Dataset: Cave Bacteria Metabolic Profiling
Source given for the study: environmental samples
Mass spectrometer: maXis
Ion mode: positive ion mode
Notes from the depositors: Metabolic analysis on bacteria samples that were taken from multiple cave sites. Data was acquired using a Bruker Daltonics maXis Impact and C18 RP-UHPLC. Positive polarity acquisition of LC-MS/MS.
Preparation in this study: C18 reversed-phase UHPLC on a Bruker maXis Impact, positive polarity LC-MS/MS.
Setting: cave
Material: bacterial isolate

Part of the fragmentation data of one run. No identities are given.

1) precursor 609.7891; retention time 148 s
| m/z | rel. int. |
|---|---|
| 167.0805 | 6 |
| 169.1338 | 7 |
| 195.0757 | 6 |
| 196.0609 | 10 |
| 213.0865 | 8 |
| 215.1393 | 100 |
| 216.1421 | 13 |
| 217.1344 | 16 |
| 244.1302 | 7 |
| 244.1654 | 28 |
| 245.1695 | 6 |
| 259.0746 | 5 |
| 277.0844 | 10 |
| 488.2837 | 11 |

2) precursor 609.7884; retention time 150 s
| m/z | rel. int. |
|---|---|
| 110.0702 | 7 |
| 181.0957 | 7 |
| 196.0605 | 11 |
| 213.0855 | 9 |
| 215.1393 | 100 |
| 216.1421 | 15 |
| 217.1326 | 18 |
| 226.1544 | 7 |
| 244.1280 | 14 |
| 244.1645 | 36 |
| 245.1242 | 8 |
| 259.0760 | 8 |
| 277.0855 | 13 |
| 488.2850 | 9 |

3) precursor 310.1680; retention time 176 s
| m/z | rel. int. |
|---|---|
| 84.0810 | 20 |
| 104.0532 | 29 |
| 120.0811 | 64 |
| 121.0853 | 7 |
| 129.1023 | 35 |
| 130.0868 | 48 |
| 147.1132 | 54 |
| 209.1289 | 7 |
| 217.1336 | 46 |
| 226.1544 | 24 |
| 244.1662 | 100 |
| 245.1301 | 8 |
| 245.1685 | 17 |
| 300.1702 | 15 |

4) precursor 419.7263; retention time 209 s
| m/z | rel. int. |
|---|---|
| 120.0811 | 12 |
| 127.0866 | 19 |
| 133.0609 | 12 |
| 155.0816 | 100 |
| 183.1491 | 57 |
| 213.0870 | 35 |
| 217.1335 | 63 |
| 230.1136 | 82 |
| 240.1697 | 21 |
| 245.1283 | 39 |
| 252.1333 | 35 |
| 337.2231 | 37 |
| 365.2171 | 15 |
| 399.2006 | 18 |

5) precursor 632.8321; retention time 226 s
| m/z | rel. int. |
|---|---|
| 147.0769 | 28 |
| 155.0811 | 18 |
| 183.1492 | 21 |
| 217.1331 | 50 |
| 229.1552 | 69 |
| 230.1576 | 12 |
| 244.1288 | 100 |
| 245.1300 | 27 |
| 256.1303 | 22 |
| 263.1396 | 14 |
| 337.2238 | 33 |
| 360.1906 | 17 |
| 365.2163 | 20 |
| 375.2033 | 15 |

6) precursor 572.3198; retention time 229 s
| m/z | rel. int. |
|---|---|
| 116.0719 | 8 |
| 120.0803 | 7 |
| 136.0756 | 7 |
| 183.1493 | 15 |
| 197.1046 | 8 |
| 211.1441 | 11 |
| 217.1346 | 22 |
| 218.1346 | 9 |
| 229.1548 | 100 |
| 230.1583 | 11 |
| 245.1276 | 18 |
| 263.1390 | 22 |
| 360.1910 | 24 |
| 572.3170 | 27 |

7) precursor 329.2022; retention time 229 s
| m/z | rel. int. |
|---|---|
| 120.0808 | 49 |
| 126.0549 | 6 |
| 166.0871 | 7 |
| 169.1337 | 24 |
| 171.1493 | 100 |
| 172.1525 | 12 |
| 181.1349 | 5 |
| 197.1280 | 16 |
| 199.1442 | 65 |
| 200.1478 | 9 |
| 263.1372 | 28 |
| 264.1423 | 6 |
| 280.2029 | 10 |
| 298.2119 | 7 |

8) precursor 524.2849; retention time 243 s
| m/z | rel. int. |
|---|---|
| 130.0649 | 28 |
| 155.0605 | 27 |
| 169.0759 | 57 |
| 181.0971 | 55 |
| 215.1386 | 94 |
| 225.1387 | 54 |
| 266.1284 | 30 |
| 282.1595 | 76 |
| 283.1628 | 16 |
| 310.1546 | 100 |
| 311.1573 | 23 |
| 395.2274 | 55 |
| 411.2025 | 45 |
| 524.2852 | 18 |

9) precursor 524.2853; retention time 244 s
| m/z | rel. int. |
|---|---|
| 130.0654 | 27 |
| 155.0607 | 32 |
| 169.0757 | 74 |
| 181.0972 | 50 |
| 215.1386 | 94 |
| 225.1389 | 54 |
| 226.1434 | 23 |
| 266.1287 | 30 |
| 282.1598 | 84 |
| 310.1544 | 100 |
| 311.1565 | 23 |
| 395.2280 | 52 |
| 411.2000 | 41 |
| 524.2835 | 19 |

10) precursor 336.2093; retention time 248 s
| m/z | rel. int. |
|---|---|
| 91.0542 | 17 |
| 103.0547 | 14 |
| 116.0693 | 14 |
| 120.0805 | 100 |
| 130.0656 | 52 |
| 132.0438 | 20 |
| 133.0746 | 26 |
| 146.0950 | 15 |
| 158.0610 | 27 |
| 158.0851 | 21 |
| 171.1489 | 17 |
| 195.1112 | 24 |
| 199.1443 | 14 |
| 217.1340 | 19 |

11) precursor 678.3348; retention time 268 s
| m/z | rel. int. |
|---|---|
| 116.0699 | 14 |
| 183.1489 | 61 |
| 211.1436 | 51 |
| 212.1469 | 7 |
| 229.1548 | 14 |
| 240.0507 | 11 |
| 258.0625 | 21 |
| 325.1398 | 100 |
| 326.1419 | 17 |
| 326.2062 | 24 |
| 353.1334 | 49 |
| 354.1358 | 9 |
| 450.1876 | 10 |
| 563.2711 | 6 |

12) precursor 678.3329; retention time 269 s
| m/z | rel. int. |
|---|---|
| 116.0707 | 11 |
| 183.1494 | 57 |
| 184.1503 | 7 |
| 211.1436 | 49 |
| 212.1455 | 7 |
| 229.1537 | 15 |
| 258.0608 | 19 |
| 325.1395 | 100 |
| 326.1431 | 20 |
| 326.2061 | 24 |
| 353.1344 | 47 |
| 354.1379 | 9 |
| 450.1874 | 11 |
| 563.2698 | 8 |

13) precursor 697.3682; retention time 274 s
| m/z | rel. int. |
|---|---|
| 126.0545 | 4 |
| 195.1130 | 5 |
| 211.1221 | 11 |
| 213.1232 | 4 |
| 229.1537 | 5 |
| 263.1384 | 52 |
| 264.1407 | 8 |
| 310.1894 | 15 |
| 326.2066 | 5 |
| 338.1843 | 21 |
| 360.1909 | 100 |
| 361.1929 | 22 |
| 362.1940 | 4 |

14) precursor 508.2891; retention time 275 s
| m/z | rel. int. |
|---|---|
| 116.0702 | 6 |
| 156.1017 | 4 |
| 229.1541 | 11 |
| 252.1492 | 100 |
| 253.1528 | 19 |
| 266.1644 | 8 |
| 281.1473 | 15 |
| 365.2322 | 23 |
| 366.2360 | 6 |
| 393.2282 | 8 |
| 411.2359 | 13 |
| 412.2445 | 5 |
| 508.2887 | 27 |

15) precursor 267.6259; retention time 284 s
| m/z | rel. int. |
|---|---|
| 86.0963 | 4 |
| 93.0455 | 5 |
| 110.0707 | 43 |
| 131.0486 | 5 |
| 140.0495 | 27 |
| 141.0553 | 6 |
| 167.0600 | 100 |
| 168.0643 | 11 |
| 178.1336 | 9 |
| 185.0700 | 33 |
| 186.0737 | 15 |
| 195.0543 | 6 |
| 212.0838 | 6 |
| 213.0647 | 8 |

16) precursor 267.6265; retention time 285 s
| m/z | rel. int. |
|---|---|
| 110.0712 | 57 |
| 111.0748 | 10 |
| 140.0482 | 13 |
| 167.0601 | 100 |
| 168.0648 | 20 |
| 178.1310 | 11 |
| 185.0698 | 48 |
| 186.0705 | 7 |
| 209.1041 | 6 |
| 212.0810 | 12 |
| 213.0690 | 8 |
| 214.0645 | 7 |
| 223.1532 | 10 |
| 227.1176 | 6 |

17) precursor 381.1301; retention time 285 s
| m/z | rel. int. |
|---|---|
| 84.0811 | 7 |
| 110.0714 | 8 |
| 120.0786 | 12 |
| 160.0569 | 7 |
| 182.0686 | 6 |
| 223.0474 | 8 |
| 224.0787 | 7 |
| 264.1708 | 7 |
| 277.1724 | 7 |
| 288.1229 | 9 |
| 319.0477 | 9 |
| 335.1469 | 11 |
| 337.1556 | 10 |
| 381.1310 | 100 |

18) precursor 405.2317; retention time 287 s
| m/z | rel. int. |
|---|---|
| 130.0633 | 31 |
| 147.0758 | 18 |
| 195.1484 | 22 |
| 211.1215 | 12 |
| 211.1790 | 18 |
| 214.1199 | 100 |
| 215.1223 | 20 |
| 223.1436 | 39 |
| 229.1322 | 30 |
| 243.1480 | 25 |
| 244.1281 | 13 |
| 293.1848 | 14 |
| 324.2049 | 22 |
| 342.2163 | 20 |

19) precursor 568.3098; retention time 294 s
| m/z | rel. int. |
|---|---|
| 129.1044 | 21 |
| 202.1048 | 18 |
| 213.1230 | 49 |
| 214.1238 | 19 |
| 229.1317 | 24 |
| 238.0934 | 32 |
| 250.0956 | 32 |
| 264.0750 | 21 |
| 280.1422 | 25 |
| 282.0849 | 72 |
| 310.0793 | 100 |
| 310.1916 | 50 |
| 311.0867 | 28 |
| 421.2394 | 27 |

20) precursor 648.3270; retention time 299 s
| m/z | rel. int. |
|---|---|
| 116.0687 | 33 |
| 183.1484 | 42 |
| 211.1398 | 52 |
| 229.1543 | 100 |
| 251.1344 | 36 |
| 252.1414 | 25 |
| 261.1590 | 32 |
| 297.1328 | 44 |
| 321.1337 | 29 |
| 325.1299 | 35 |
| 505.2558 | 28 |
| 551.2565 | 55 |
| 602.3470 | 27 |
| 630.3283 | 26 |

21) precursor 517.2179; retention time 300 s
| m/z | rel. int. |
|---|---|
| 110.0699 | 9 |
| 116.0703 | 15 |
| 187.0614 | 13 |
| 231.1211 | 10 |
| 257.1040 | 14 |
| 261.0764 | 15 |
| 275.1141 | 9 |
| 279.0874 | 11 |
| 289.0691 | 11 |
| 307.0818 | 18 |
| 310.0950 | 14 |
| 374.1599 | 100 |
| 375.1625 | 51 |
| 511.7339 | 9 |

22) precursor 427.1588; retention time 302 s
| m/z | rel. int. |
|---|---|
| 110.0703 | 20 |
| 129.0999 | 17 |
| 133.0668 | 41 |
| 156.0850 | 24 |
| 167.0584 | 19 |
| 185.0708 | 45 |
| 213.0622 | 34 |
| 214.0725 | 20 |
| 224.1008 | 14 |
| 248.1608 | 17 |
| 258.1044 | 14 |
| 266.1288 | 100 |
| 267.1311 | 17 |
| 282.0859 | 16 |

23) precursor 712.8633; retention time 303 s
| m/z | rel. int. |
|---|---|
| 159.0896 | 8 |
| 198.0573 | 10 |
| 216.0680 | 10 |
| 229.1337 | 6 |
| 265.1394 | 11 |
| 283.1469 | 100 |
| 284.1502 | 20 |
| 285.1544 | 8 |
| 311.1412 | 35 |
| 312.1446 | 8 |
| 313.1470 | 6 |
| 360.1890 | 12 |
| 440.1856 | 12 |
| 442.1942 | 6 |

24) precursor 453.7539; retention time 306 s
| m/z | rel. int. |
|---|---|
| 110.0711 | 65 |
| 122.0748 | 23 |
| 167.0617 | 17 |
| 179.0912 | 46 |
| 195.0735 | 20 |
| 207.0908 | 18 |
| 212.0812 | 26 |
| 257.1238 | 18 |
| 280.1432 | 100 |
| 280.2276 | 47 |
| 281.1466 | 24 |
| 296.1193 | 29 |
| 308.1388 | 24 |
| 335.1458 | 33 |

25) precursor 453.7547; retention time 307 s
| m/z | rel. int. |
|---|---|
| 110.0717 | 100 |
| 155.0912 | 37 |
| 176.0840 | 53 |
| 179.0920 | 91 |
| 197.1053 | 36 |
| 213.0639 | 46 |
| 221.1037 | 35 |
| 257.1251 | 31 |
| 280.1426 | 83 |
| 280.2286 | 48 |
| 309.2521 | 30 |
| 314.1299 | 31 |
| 412.1921 | 32 |
| 436.1894 | 30 |

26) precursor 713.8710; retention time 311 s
| m/z | rel. int. |
|---|---|
| 86.0957 | 7 |
| 129.1012 | 12 |
| 159.0919 | 12 |
| 172.0784 | 11 |
| 215.1372 | 10 |
| 229.1537 | 12 |
| 263.1339 | 7 |
| 281.1297 | 8 |
| 285.1616 | 100 |
| 286.1637 | 27 |
| 287.1576 | 8 |
| 313.1544 | 23 |
| 403.1559 | 7 |
| 442.1964 | 15 |

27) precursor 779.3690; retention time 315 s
| m/z | rel. int. |
|---|---|
| 226.1170 | 13 |
| 280.1437 | 59 |
| 281.1490 | 9 |
| 308.1387 | 100 |
| 309.1412 | 20 |
| 355.1596 | 7 |
| 472.2376 | 15 |

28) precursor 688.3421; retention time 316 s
| m/z | rel. int. |
|---|---|
| 116.0711 | 9 |
| 183.1488 | 33 |
| 211.1435 | 50 |
| 229.1557 | 11 |
| 263.1385 | 7 |
| 268.0733 | 17 |
| 284.1353 | 7 |
| 326.2066 | 23 |
| 335.1503 | 100 |
| 336.1543 | 23 |
| 363.1445 | 37 |
| 364.1490 | 8 |
| 460.1957 | 12 |
| 504.2477 | 9 |

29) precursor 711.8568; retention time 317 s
| m/z | rel. int. |
|---|---|
| 130.0644 | 7 |
| 159.0922 | 10 |
| 196.0419 | 6 |
| 213.0685 | 7 |
| 214.0534 | 8 |
| 225.0697 | 7 |
| 281.1314 | 100 |
| 282.1338 | 16 |
| 283.1294 | 6 |
| 309.1252 | 35 |
| 310.1288 | 7 |
| 438.1674 | 15 |

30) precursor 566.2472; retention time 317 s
| m/z | rel. int. |
|---|---|
| 155.0109 | 10 |
| 173.0214 | 5 |
| 234.9753 | 11 |
| 271.2263 | 100 |
| 272.2296 | 23 |
| 291.0017 | 10 |
| 309.0107 | 6 |

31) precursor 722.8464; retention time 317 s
| m/z | rel. int. |
|---|---|
| 159.0925 | 12 |
| 196.0415 | 6 |
| 214.0537 | 6 |
| 225.0663 | 8 |
| 281.1303 | 100 |
| 282.1332 | 13 |
| 283.1299 | 6 |
| 309.1251 | 26 |
| 310.1278 | 6 |
| 438.1639 | 12 |
| 714.3382 | 4 |
| 714.8358 | 6 |
| 715.3344 | 5 |
| 722.8458 | 21 |

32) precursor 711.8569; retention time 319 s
| m/z | rel. int. |
|---|---|
| 130.0649 | 5 |
| 159.0915 | 12 |
| 196.0419 | 4 |
| 213.0703 | 8 |
| 214.0532 | 10 |
| 225.0682 | 5 |
| 281.1309 | 100 |
| 282.1343 | 18 |
| 283.1295 | 6 |
| 309.1264 | 35 |
| 310.1284 | 7 |
| 438.1664 | 17 |
| 439.1690 | 4 |

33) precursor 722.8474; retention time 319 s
| m/z | rel. int. |
|---|---|
| 159.0924 | 17 |
| 196.0409 | 12 |
| 213.0694 | 11 |
| 214.0521 | 15 |
| 215.1390 | 9 |
| 225.0696 | 15 |
| 281.1313 | 100 |
| 282.1338 | 23 |
| 283.1312 | 11 |
| 309.1265 | 39 |
| 310.1282 | 15 |
| 311.1251 | 12 |
| 438.1694 | 12 |
| 722.8447 | 32 |

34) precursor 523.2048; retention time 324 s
| m/z | rel. int. |
|---|---|
| 97.1005 | 5 |
| 98.9834 | 9 |
| 120.0817 | 6 |
| 155.0108 | 20 |
| 173.0224 | 6 |
| 216.9675 | 5 |
| 234.9760 | 22 |
| 271.2259 | 100 |
| 272.2289 | 18 |
| 273.2276 | 10 |
| 280.1423 | 24 |
| 281.1461 | 7 |
| 291.0020 | 9 |
| 349.1109 | 5 |

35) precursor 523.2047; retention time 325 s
| m/z | rel. int. |
|---|---|
| 98.9849 | 19 |
| 109.1005 | 5 |
| 120.0799 | 7 |
| 155.0093 | 21 |
| 173.0239 | 8 |
| 179.1794 | 6 |
| 217.1204 | 7 |
| 234.9759 | 16 |
| 271.2262 | 100 |
| 272.2267 | 24 |
| 280.1432 | 18 |
| 281.1468 | 6 |
| 291.0023 | 10 |
| 484.2909 | 5 |

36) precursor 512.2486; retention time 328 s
| m/z | rel. int. |
|---|---|
| 185.0696 | 7 |
| 195.0552 | 5 |
| 212.0794 | 18 |
| 213.0669 | 8 |
| 262.1353 | 5 |
| 280.1433 | 100 |
| 281.1464 | 20 |
| 308.1391 | 23 |
| 309.1393 | 5 |

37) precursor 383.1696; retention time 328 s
| m/z | rel. int. |
|---|---|
| 120.0838 | 12 |
| 129.1006 | 21 |
| 167.0596 | 31 |
| 171.0297 | 15 |
| 185.0711 | 45 |
| 188.1410 | 15 |
| 195.0543 | 29 |
| 212.0807 | 11 |
| 213.0657 | 37 |
| 262.1318 | 12 |
| 268.1323 | 13 |
| 280.1425 | 100 |
| 321.0477 | 13 |
| 331.2135 | 13 |

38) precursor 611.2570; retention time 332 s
| m/z | rel. int. |
|---|---|
| 150.0682 | 13 |
| 155.0070 | 35 |
| 164.9242 | 10 |
| 193.0236 | 16 |
| 210.1218 | 11 |
| 215.1419 | 13 |
| 230.1143 | 10 |
| 280.1378 | 11 |
| 285.2411 | 100 |
| 286.2478 | 24 |
| 289.2305 | 13 |
| 304.9829 | 11 |
| 308.1430 | 13 |
| 609.3508 | 10 |

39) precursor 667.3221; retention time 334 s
| m/z | rel. int. |
|---|---|
| 167.0635 | 7 |
| 185.0682 | 5 |
| 195.0544 | 5 |
| 213.0660 | 5 |
| 264.1120 | 98 |
| 265.1142 | 17 |
| 292.1069 | 100 |
| 293.1114 | 13 |
| 622.0246 | 8 |

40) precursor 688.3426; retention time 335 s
| m/z | rel. int. |
|---|---|
| 116.0705 | 14 |
| 183.1486 | 74 |
| 211.1441 | 55 |
| 212.1465 | 6 |
| 229.1555 | 9 |
| 250.0603 | 12 |
| 268.0694 | 30 |
| 269.0735 | 6 |
| 326.2055 | 23 |
| 335.1496 | 100 |
| 336.1534 | 25 |
| 363.1437 | 60 |
| 364.1458 | 14 |
| 460.1957 | 13 |

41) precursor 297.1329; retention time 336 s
| m/z | rel. int. |
|---|---|
| 79.0527 | 5 |
| 98.9892 | 5 |
| 103.0551 | 6 |
| 105.0691 | 33 |
| 107.0860 | 9 |
| 123.0793 | 11 |
| 133.0654 | 100 |
| 135.0689 | 6 |
| 145.0989 | 7 |
| 158.0141 | 7 |
| 158.0615 | 6 |
| 250.0401 | 6 |
| 269.1273 | 5 |
| 280.1389 | 6 |

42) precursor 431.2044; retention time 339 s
| m/z | rel. int. |
|---|---|
| 84.0829 | 15 |
| 105.0763 | 12 |
| 109.1058 | 11 |
| 120.0802 | 11 |
| 129.1053 | 11 |
| 133.0644 | 100 |
| 137.0488 | 17 |
| 165.1618 | 12 |
| 201.0620 | 14 |
| 238.0992 | 23 |
| 262.0494 | 11 |
| 266.2057 | 24 |
| 313.7936 | 12 |
| 315.1225 | 12 |

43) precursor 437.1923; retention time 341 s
| m/z | rel. int. |
|---|---|
| 84.0830 | 10 |
| 108.0458 | 10 |
| 111.0809 | 9 |
| 129.1072 | 12 |
| 130.0526 | 9 |
| 184.1016 | 11 |
| 195.0506 | 14 |
| 211.1437 | 16 |
| 229.1513 | 19 |
| 235.1197 | 11 |
| 283.7100 | 11 |
| 304.1250 | 11 |
| 309.2189 | 10 |
| 437.1920 | 100 |

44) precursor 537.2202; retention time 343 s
| m/z | rel. int. |
|---|---|
| 98.9854 | 8 |
| 109.1038 | 8 |
| 137.0002 | 7 |
| 155.0093 | 26 |
| 159.0930 | 6 |
| 173.0216 | 6 |
| 182.0576 | 7 |
| 201.0903 | 6 |
| 234.9810 | 9 |
| 271.1006 | 7 |
| 285.2411 | 100 |
| 286.2458 | 19 |
| 291.0051 | 18 |
| 316.1289 | 6 |

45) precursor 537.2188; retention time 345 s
| m/z | rel. int. |
|---|---|
| 129.1021 | 7 |
| 137.1328 | 6 |
| 155.0105 | 23 |
| 159.0923 | 8 |
| 173.0209 | 6 |
| 211.2062 | 8 |
| 216.9669 | 8 |
| 228.0987 | 6 |
| 234.9774 | 23 |
| 285.2412 | 100 |
| 286.2449 | 23 |
| 291.0074 | 8 |
| 303.1219 | 9 |
| 309.0231 | 6 |

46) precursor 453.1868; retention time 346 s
| m/z | rel. int. |
|---|---|
| 84.0792 | 20 |
| 110.0701 | 24 |
| 143.1279 | 21 |
| 162.0372 | 16 |
| 179.1007 | 17 |
| 211.1499 | 15 |
| 264.1225 | 15 |
| 288.0117 | 15 |
| 319.1154 | 20 |
| 352.1751 | 17 |
| 353.1867 | 17 |
| 409.1758 | 17 |
| 410.1740 | 22 |
| 453.1851 | 100 |

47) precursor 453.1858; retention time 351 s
| m/z | rel. int. |
|---|---|
| 83.0883 | 6 |
| 129.1023 | 9 |
| 135.1105 | 6 |
| 185.0703 | 8 |
| 213.0649 | 13 |
| 214.0618 | 8 |
| 242.1327 | 5 |
| 314.1277 | 34 |
| 322.1621 | 6 |
| 341.7123 | 6 |
| 354.1474 | 6 |
| 360.2494 | 6 |
| 451.1493 | 10 |
| 453.1862 | 100 |

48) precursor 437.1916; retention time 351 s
| m/z | rel. int. |
|---|---|
| 110.0776 | 4 |
| 120.0819 | 6 |
| 132.0413 | 4 |
| 145.0511 | 4 |
| 187.9568 | 3 |
| 207.1189 | 3 |
| 208.9682 | 3 |
| 211.1478 | 4 |
| 244.1287 | 3 |
| 275.1642 | 3 |
| 303.1180 | 13 |
| 363.8452 | 3 |
| 376.0716 | 3 |
| 437.1919 | 100 |

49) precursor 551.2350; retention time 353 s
| m/z | rel. int. |
|---|---|
| 98.9846 | 5 |
| 119.0846 | 9 |
| 125.1339 | 7 |
| 135.0793 | 11 |
| 136.0596 | 7 |
| 155.0108 | 7 |
| 234.9736 | 9 |
| 243.2308 | 10 |
| 244.2366 | 5 |
| 299.2565 | 100 |
| 300.2601 | 27 |
| 437.1902 | 8 |
| 438.1952 | 4 |

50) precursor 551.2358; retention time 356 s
| m/z | rel. int. |
|---|---|
| 129.1026 | 6 |
| 137.0071 | 4 |
| 137.1328 | 4 |
| 155.0114 | 10 |
| 225.2174 | 7 |
| 234.9756 | 9 |
| 243.1513 | 4 |
| 243.2297 | 5 |
| 299.2564 | 100 |
| 300.2586 | 22 |
| 310.2322 | 5 |
| 326.2107 | 4 |
| 341.1761 | 5 |

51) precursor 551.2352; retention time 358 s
| m/z | rel. int. |
|---|---|
| 85.1016 | 4 |
| 98.9836 | 6 |
| 109.0981 | 6 |
| 136.9978 | 5 |
| 155.0083 | 12 |
| 173.0233 | 4 |
| 234.9763 | 18 |
| 291.0028 | 9 |
| 299.2566 | 100 |
| 300.2593 | 29 |
| 301.2606 | 6 |
| 309.0143 | 5 |
| 311.2425 | 5 |
| 326.2084 | 8 |

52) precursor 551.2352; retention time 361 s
| m/z | rel. int. |
|---|---|
| 95.0852 | 5 |
| 98.9854 | 7 |
| 136.9990 | 6 |
| 155.0108 | 27 |
| 173.0228 | 10 |
| 216.9660 | 9 |
| 234.9771 | 13 |
| 291.0041 | 16 |
| 299.2568 | 100 |
| 300.2606 | 30 |
| 309.0104 | 4 |

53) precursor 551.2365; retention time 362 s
| m/z | rel. int. |
|---|---|
| 95.0847 | 5 |
| 155.0110 | 22 |
| 173.0221 | 6 |
| 234.9765 | 20 |
| 291.0023 | 11 |
| 299.2567 | 100 |
| 300.2602 | 21 |
| 309.0151 | 5 |

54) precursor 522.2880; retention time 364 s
| m/z | rel. int. |
|---|---|
| 142.9361 | 19 |
| 159.0876 | 23 |
| 174.2237 | 16 |
| 188.0958 | 19 |
| 215.1412 | 15 |
| 266.1278 | 41 |
| 280.1450 | 100 |
| 281.1471 | 22 |
| 294.1179 | 19 |
| 308.1358 | 28 |
| 309.1463 | 16 |
| 311.1243 | 18 |
| 321.2387 | 22 |
| 333.1537 | 22 |

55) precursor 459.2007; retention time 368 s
| m/z | rel. int. |
|---|---|
| 97.1017 | 6 |
| 119.0879 | 7 |
| 167.0614 | 17 |
| 168.0636 | 8 |
| 185.0721 | 26 |
| 195.0543 | 9 |
| 203.0993 | 5 |
| 213.0646 | 18 |
| 248.1178 | 26 |
| 249.1272 | 10 |
| 266.1274 | 100 |
| 267.1296 | 17 |
| 315.1318 | 6 |
| 356.1177 | 7 |

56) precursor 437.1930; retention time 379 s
| m/z | rel. int. |
|---|---|
| 185.0708 | 15 |
| 195.0568 | 13 |
| 206.0760 | 7 |
| 212.0807 | 20 |
| 213.0219 | 7 |
| 213.0696 | 12 |
| 229.1547 | 7 |
| 262.1344 | 8 |
| 280.1432 | 100 |
| 281.1447 | 18 |
| 303.1219 | 7 |
| 308.1373 | 10 |
| 435.1813 | 7 |
| 437.1890 | 25 |

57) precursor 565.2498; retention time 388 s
| m/z | rel. int. |
|---|---|
| 98.9827 | 17 |
| 155.0117 | 13 |
| 211.1415 | 11 |
| 234.9762 | 14 |
| 254.9609 | 10 |
| 291.0016 | 22 |
| 291.1868 | 14 |
| 292.1938 | 14 |
| 313.2714 | 100 |
| 314.2739 | 18 |
| 327.1976 | 11 |
| 329.1962 | 12 |
| 357.1434 | 19 |
| 400.1673 | 10 |

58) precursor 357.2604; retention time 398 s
| m/z | rel. int. |
|---|---|
| 111.0579 | 18 |
| 114.9840 | 14 |
| 131.0860 | 11 |
| 139.1044 | 11 |
| 173.1287 | 11 |
| 175.9359 | 15 |
| 183.1454 | 11 |
| 213.1256 | 11 |
| 247.1037 | 12 |
| 249.8170 | 13 |
| 309.2434 | 12 |
| 341.1246 | 11 |
| 355.2804 | 11 |
| 357.2618 | 100 |

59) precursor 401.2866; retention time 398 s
| m/z | rel. int. |
|---|---|
| 84.0816 | 15 |
| 115.9603 | 20 |
| 116.9688 | 41 |
| 130.0853 | 18 |
| 131.9800 | 31 |
| 133.0650 | 24 |
| 245.9988 | 16 |
| 253.0255 | 15 |
| 292.0129 | 15 |
| 311.9428 | 16 |
| 312.9421 | 16 |
| 331.9612 | 16 |
| 338.2671 | 15 |
| 401.2853 | 100 |

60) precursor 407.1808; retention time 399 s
| m/z | rel. int. |
|---|---|
| 81.0713 | 10 |
| 110.0695 | 10 |
| 141.0051 | 10 |
| 149.0886 | 11 |
| 155.0126 | 10 |
| 171.0739 | 11 |
| 177.1297 | 10 |
| 182.0227 | 13 |
| 194.0885 | 22 |
| 295.2281 | 9 |
| 304.0674 | 11 |
| 339.0755 | 9 |
| 341.2434 | 9 |
| 407.1818 | 100 |
